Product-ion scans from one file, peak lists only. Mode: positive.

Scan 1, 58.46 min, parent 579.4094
strong (>30%): 557.3806 579.4094
